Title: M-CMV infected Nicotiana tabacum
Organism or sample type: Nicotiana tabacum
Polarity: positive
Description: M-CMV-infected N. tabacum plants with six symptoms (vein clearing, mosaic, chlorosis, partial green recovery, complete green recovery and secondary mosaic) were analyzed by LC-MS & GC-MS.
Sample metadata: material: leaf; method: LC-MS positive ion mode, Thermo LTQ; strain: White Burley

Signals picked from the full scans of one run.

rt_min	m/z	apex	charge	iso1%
0.62	827.4	1.2e4	-	-
0.62	572.8	6.1e4	-	-
0.62	504.8	5.4e4	-	-
0.62	656.6	4.7e4	-	-
0.62	740.6	4.4e4	1	44
0.62	588.7	4.3e4	-	-
0.62	672.4	3.7e4	-	-
0.62	742.7	3.0e4	-	-
0.62	802.5	2.9e4	-	-
0.62	756.5	2.9e4	-	-
0.62	658.9	2.5e4	-	-
0.62	594.7	2.4e4	-	-
0.62	762.8	2.3e4	-	-
0.62	642.7	2.1e4	-	-
0.62	841.7	1.7e4	-	-
0.62	808.4	1.7e4	-	-
0.62	826.1	1.6e4	-	-
0.62	894.7	1.3e4	-	-
0.63	510.7	5.8e4	-	-
0.63	716.8	5.0e4	-	-
0.63	464.8	4.4e4	-	-
0.63	380.9	4.4e4	-	-
0.63	296.9	4.1e4	-	-
0.63	632.7	4.0e4	-	-
0.63	462.9	3.7e4	-	-
0.63	342.9	3.6e4	-	-
0.63	778.8	3.4e4	1	52
0.63	718.7	3.1e4	-	-
0.63	795.5	3.1e4	-	-
0.63	678.7	3.0e4	-	-
0.63	714.7	2.8e4	1	62
0.63	259.0	2.7e4	-	-
0.63	294.9	2.6e4	-	-
0.63	800.7	2.6e4	-	-
0.63	964.7	2.6e4	-	-
0.63	884.5	2.4e4	-	-
0.63	962.9	2.2e4	-	-
0.63	864.6	2.2e4	-	-
0.63	898.4	1.9e4	-	-
0.63	846.6	1.9e4	-	-
0.63	361.1	1.7e4	-	-
0.63	636.8	1.7e4	-	-
0.63	739.9	1.5e4	-	-
0.63	842.7	1.5e4	-	-
0.63	969.6	1.3e4	-	-
0.64	191.0	6.6e4	-	-
0.64	616.5	6.0e4	-	-
0.64	870.5	4.4e4	-	-
0.64	702.6	3.9e4	1	48
0.64	786.7	3.8e4	-	-
0.64	698.7	3.4e4	-	-
0.64	956.4	3.2e4	-	-
0.64	790.5	2.7e4	-	-
0.64	798.4	2.6e4	1	67
0.64	622.7	2.6e4	-	-
0.64	752.5	2.5e4	-	-
0.64	586.6	2.2e4	-	-
0.64	770.5	2.1e4	-	-
0.64	624.8	2.1e4	-	-
0.64	992.9	2.1e4	-	-
0.64	823.5	2.1e4	-	-
0.64	934.8	2.0e4	-	-
0.64	669.7	1.9e4	-	-
0.64	754.5	1.8e4	-	-
0.64	576.9	1.8e4	-	-
0.64	746.7	1.8e4	-	-
0.64	840.6	1.8e4	-	-
0.64	948.4	1.7e4	-	-
0.64	952.6	1.7e4	-	-
0.64	946.4	1.6e4	1	78
0.64	882.6	1.6e4	-	-
0.64	831.8	1.5e4	-	-
0.64	987.9	1.3e4	-	-
0.64	941.7	1.2e4	-	-
0.64	354.8	6.2e4	-	-
0.64	325.3	6.1e4	-	-
0.64	610.6	6.0e4	1	17
0.64	606.8	5.5e4	1	31
0.64	265.0	4.5e4	-	-
0.64	768.4	4.4e4	-	-
0.64	536.8	4.3e4	1	28
0.64	600.7	4.2e4	-	-
0.64	776.5	4.1e4	1	24
0.64	684.7	4.0e4	-	-
0.64	368.8	3.8e4	-	-
0.64	271.0	3.6e4	-	-
0.64	285.0	3.4e4	-	-
0.64	524.4	3.4e4	-	-
0.64	211.0	3.3e4	-	-
0.64	680.7	3.3e4	-	-
0.64	620.6	3.3e4	-	-
0.64	452.9	3.2e4	-	-
0.64	704.6	3.1e4	-	-
0.64	348.9	2.9e4	-	-
0.64	674.5	2.8e4	-	-
0.64	760.7	2.8e4	-	-
0.64	682.7	2.7e4	-	-
0.64	296.2	2.6e4	-	-
0.64	450.3	2.5e4	-	-
0.64	910.5	2.4e4	1	61
0.64	860.6	2.4e4	1	80
0.64	822.8	2.4e4	-	-
0.64	578.8	2.3e4	1	59
0.64	668.7	2.3e4	-	-
0.64	670.7	2.2e4	1	59
0.64	922.7	2.2e4	1	65
0.64	434.9	2.2e4	-	-
0.64	432.9	2.1e4	-	-
0.64	734.7	2.1e4	-	-
0.64	836.5	2.1e4	-	-
0.64	538.8	2.1e4	-	-
0.64	605.8	2.1e4	-	-
0.64	788.7	2.0e4	-	-
0.64	378.8	2.0e4	-	-
0.64	733.7	2.0e4	-	-
0.64	791.9	2.0e4	-	-
0.64	838.7	1.9e4	-	-
0.64	727.7	1.9e4	-	-
0.64	775.5	1.9e4	-	-
0.64	743.9	1.9e4	-	-
0.64	445.1	1.7e4	-	-
0.64	666.6	1.7e4	-	-
0.64	418.4	1.7e4	-	-
0.64	950.5	1.6e4	-	-
0.64	592.6	1.6e4	-	-
0.64	492.1	1.6e4	-	-
0.64	828.6	1.4e4	-	-
0.64	781.9	1.4e4	-	-
0.64	345.0	1.4e4	-	-
0.64	978.5	1.4e4	-	-
0.64	900.9	1.4e4	-	-
0.64	998.8	1.3e4	-	-
0.64	722.6	1.2e4	-	-
0.64	905.7	1.2e4	-	-
0.64	984.4	1.1e4	-	-
0.65	173.1	4.9e4	-	-
0.65	100.0	4.4e4	-	-
0.65	223.1	4.2e4	-	-
0.65	260.9	3.3e4	-	-
0.65	222.2	3.3e4	-	-
0.65	342.2	3.1e4	-	-
0.65	570.8	2.1e4	-	-
0.65	763.9	1.7e4	-	-
0.65	721.7	1.5e4	-	-
0.65	981.6	1.5e4	-	-
0.65	857.6	1.4e4	-	-
0.65	819.2	1.4e4	-	-
0.65	301.2	1.3e4	-	-
0.65	174.1	1.3e4	-	-
0.65	531.1	1.2e4	-	-
0.65	569.7	1.2e4	-	-
0.65	566.5	1.2e4	-	-
0.66	320.2	2.1e4	-	-
0.67	277.1	3.4e4	-	-
0.67	338.3	5.6e4	-	-
0.67	333.5	2.9e4	-	-
0.67	306.3	2.1e4	-	-
0.68	201.2	6.0e4	-	-
0.68	220.0	5.4e4	-	-
0.68	152.1	4.9e4	-	-
0.68	355.4	3.4e4	-	-
0.68	295.2	2.0e4	-	-
0.68	368.0	1.7e4	-	-
0.69	350.1	4.3e4	-	-
0.69	290.2	3.2e4	-	-
0.69	334.1	2.4e4	-	-
0.69	284.1	2.1e4	-	-
0.69	327.9	1.9e4	1	22
0.69	221.1	1.8e4	-	-
0.69	251.1	1.8e4	-	-
0.69	233.2	1.6e4	-	-
0.69	86.0	1.3e4	-	-
0.69	289.3	1.3e4	-	-
0.70	332.1	4.2e4	1	28
0.70	186.1	3.5e4	-	-
0.70	141.1	2.8e4	-	-
0.70	248.2	1.9e4	-	-
0.70	349.3	1.8e4	-	-
0.70	266.1	1.7e4	-	-
0.70	367.3	1.6e4	-	-
0.70	252.3	1.5e4	-	-
0.70	392.0	1.3e4	-	-
0.70	218.3	1.1e4	-	-
0.71	181.1	6.1e4	-	-
0.71	246.2	5.3e4	1	26
0.71	180.1	5.1e4	-	-
0.71	166.1	4.4e4	-	-
0.71	195.0	4.1e4	-	-
0.71	153.2	3.3e4	-	-
0.71	325.1	3.2e4	-	-
0.71	228.1	2.4e4	-	-
0.71	140.1	1.6e4	-	-
0.71	158.5	1.4e4	-	-
0.71	390.2	1.3e4	-	-
0.71	108.1	1.2e4	-	-
0.71	222.1	2.4e4	-	-
0.71	192.2	1.9e4	-	-
0.72	310.2	4.6e4	-	-
0.73	100.1	5.9e4	-	-
0.73	129.1	4.2e4	-	-
0.73	146.1	4.1e4	-	-
0.73	159.2	1.9e4	-	-
0.73	298.0	1.5e4	-	-
0.73	305.1	1.2e4	-	-
0.73	179.2	6.5e4	-	-
0.73	191.2	6.1e4	-	-
0.73	161.1	3.4e4	-	-
0.73	359.6	1.7e4	-	-
0.74	373.3	5.8e4	-	-
0.74	246.3	4.8e4	-	-
0.74	111.0	3.3e4	-	-
0.74	110.1	3.3e4	-	-
0.74	360.2	3.3e4	-	-
0.74	101.0	2.9e4	-	-
0.74	125.0	2.5e4	-	-
0.74	165.1	2.4e4	-	-
0.74	252.0	1.6e4	-	-
0.74	311.3	1.5e4	-	-
0.74	372.3	1.2e4	-	-
0.75	532.3	1.8e4	-	-
0.75	394.1	1.4e4	-	-
0.75	850.0	3.8e4	1	36
0.75	416.4	3.0e4	-	-
0.75	308.3	1.4e4	-	-
0.75	307.4	1.3e4	-	-
0.76	370.2	6.1e4	1	21
0.76	307.8	1.8e4	-	-
0.76	251.2	1.2e4	-	-
0.76	687.8	3.1e4	1	26
0.76	525.8	2.6e4	-	-
0.76	439.3	1.6e4	-	-
0.77	82.8	2.2e4	-	-
0.77	143.1	2.1e4	-	-
0.77	269.1	1.4e4	-	-
0.79	224.2	2.0e4	-	-
0.80	309.8	3.3e4	1	19
0.80	215.1	2.2e4	-	-
0.80	302.2	1.2e4	-	-
0.80	274.2	6.6e4	1	18
0.80	401.8	4.4e4	1	11
0.80	167.1	4.3e4	-	-
0.80	401.0	3.0e4	-	-
0.80	646.9	1.5e4	1	18
0.82	91.9	2.0e4	-	-
0.82	295.4	1.8e4	-	-
0.82	702.0	5.0e4	1	35
0.82	816.7	1.9e4	-	-
0.82	365.3	1.6e4	1	27
0.83	474.9	2.7e4	1	35
0.83	244.2	2.2e4	-	-
0.83	218.1	1.5e4	-	-
0.83	589.9	1.5e4	1	25
0.83	669.1	1.4e4	-	-
0.83	343.0	1.2e4	-	-
0.83	82.2	1.2e4	-	-
0.84	154.0	4.0e4	-	-
0.84	278.4	3.4e4	-	-
0.84	269.1	1.9e4	-	-
0.84	449.9	1.4e4	1	20
0.84	258.1	1.4e4	-	-
0.84	303.6	1.3e4	-	-
0.85	306.2	1.3e4	-	-
0.86	182.1	6.4e4	-	-
0.86	172.1	6.1e4	-	-
0.86	247.9	4.5e4	-	-
0.86	206.2	2.8e4	-	-
0.86	138.1	2.3e4	-	-
0.86	190.2	2.1e4	-	-
0.86	264.2	5.8e4	-	-
0.86	162.1	4.4e4	-	-
0.86	265.3	2.1e4	-	-
0.86	254.3	1.6e4	-	-
0.87	267.2	4.0e4	1	18
0.87	583.9	1.9e4	-	-
0.87	240.1	1.5e4	-	-
0.87	380.0	1.4e4	1	30
0.87	445.1	1.2e4	-	-
0.87	250.1	1.1e4	-	-
0.88	472.7	2.7e4	1	23
0.88	436.9	2.7e4	1	25
0.88	157.0	4.9e4	-	-
0.88	321.4	2.6e4	-	-
0.88	236.1	2.2e4	-	-
0.88	249.1	2.1e4	-	-
0.88	456.9	1.9e4	-	-
0.88	325.2	1.6e4	-	-
0.88	285.4	1.4e4	-	-
0.89	203.1	2.8e4	-	-
0.89	123.1	2.4e4	-	-
0.89	320.1	1.4e4	-	-
0.89	288.0	1.4e4	-	-
0.89	441.0	1.3e4	-	-
0.89	471.9	1.3e4	-	-
0.89	266.1	1.2e4	-	-
0.90	192.1	2.0e4	-	-
0.91	208.9	4.6e4	-	-
0.91	369.0	2.6e4	-	-
0.92	270.9	5.8e4	-	-
0.92	413.9	2.7e4	1	28
0.92	247.3	2.2e4	-	-
0.92	522.1	2.1e4	1	32
0.92	270.1	1.9e4	-	-
0.92	307.1	1.6e4	-	-
0.92	251.0	1.2e4	-	-
0.93	196.0	2.0e4	-	-
0.93	132.1	4.5e4	-	-
0.94	246.3	5.5e4	-	-
0.94	291.9	4.4e4	1	25
0.94	341.2	2.8e4	-	-
0.94	212.0	2.8e4	-	-
0.94	122.1	1.4e4	-	-
0.95	208.1	1.4e4	-	-
0.96	222.1	1.3e4	-	-
0.97	220.1	5.5e4	-	-
0.97	300.1	4.0e4	1	18
0.97	396.1	3.0e4	1	21
0.97	235.0	2.8e4	-	-
0.97	190.9	2.0e4	-	-
0.97	234.1	1.9e4	-	-
0.97	488.1	1.6e4	1	19
0.97	178.0	1.2e4	-	-
0.98	253.0	1.2e4	-	-
0.98	233.2	2.5e4	-	-
0.99	174.1	4.5e4	-	-
0.99	218.2	1.6e4	-	-
1.00	346.0	2.6e4	1	18
1.00	197.2	1.7e4	-	-
1.00	255.3	1.3e4	-	-
1.01	219.1	6.2e4	-	-
1.01	217.2	4.1e4	-	-
1.01	139.0	4.1e4	-	-
1.01	100.1	3.8e4	-	-
1.01	295.2	2.4e4	-	-
1.02	86.0	5.7e4	-	-
1.03	189.1	2.2e4	-	-
1.04	164.1	4.4e4	-	-
1.04	281.2	1.3e4	-	-
1.05	248.1	1.1e4	-	-
1.06	238.1	4.8e4	1	17
1.06	192.1	3.9e4	-	-
1.06	252.0	1.3e4	-	-
1.06	194.2	1.4e4	-	-
1.07	245.2	3.5e4	-	-
1.08	284.2	1.2e4	-	-
1.08	254.1	1.2e4	-	-
1.08	415.9	1.2e4	-	-
1.09	448.0	3.3e4	-	-
1.09	242.9	3.1e4	-	-
1.09	318.0	2.5e4	-	-
1.09	317.3	2.1e4	-	-
1.10	221.9	6.3e4	-	-
1.10	296.9	5.8e4	-	-
1.10	130.1	5.5e4	-	-
1.10	427.1	3.6e4	-	-
1.10	295.9	2.7e4	-	-
1.10	160.1	2.2e4	-	-
1.10	297.9	2.0e4	-	-
1.11	316.2	1.7e4	-	-
1.12	303.7	6.6e4	-	-
1.12	225.9	5.8e4	-	-
1.12	392.0	5.2e4	1	27
1.12	510.2	4.5e4	-	-
1.12	402.4	3.6e4	-	-
1.12	430.7	3.6e4	-	-
1.12	391.2	2.4e4	-	-
1.12	415.0	2.4e4	-	-
1.12	225.1	1.8e4	-	-
1.12	663.1	1.8e4	-	-
1.12	964.8	1.4e4	-	-
1.12	228.2	1.2e4	-	-
1.12	431.0	4.0e4	1	27
1.12	402.8	2.4e4	-	-
1.12	107.1	1.9e4	-	-
1.12	513.1	1.6e4	-	-
1.12	475.9	1.6e4	-	-
1.12	512.0	1.5e4	-	-
1.12	476.9	1.5e4	-	-
1.12	834.8	1.4e4	-	-
1.13	124.1	6.4e4	-	-
1.13	169.0	3.5e4	-	-
1.13	175.1	2.8e4	-	-
1.13	609.2	2.0e4	1	61
1.13	213.1	1.4e4	-	-
1.14	142.2	2.3e4	-	-
1.14	301.8	2.0e4	-	-
1.15	177.1	2.2e4	-	-
1.15	491.0	1.6e4	-	-
1.15	220.1	1.4e4	-	-
1.15	114.1	6.8e4	-	-
1.15	215.2	5.8e4	1	21
1.15	229.1	4.9e4	-	-
1.15	624.1	2.7e4	-	-
1.15	160.1	2.6e4	-	-
1.15	231.2	2.3e4	-	-
1.15	344.3	2.3e4	-	-
1.15	286.1	2.3e4	-	-
1.15	319.2	1.4e4	-	-
1.16	323.1	6.3e4	-	-
1.16	195.1	4.8e4	-	-
1.16	258.2	3.2e4	-	-
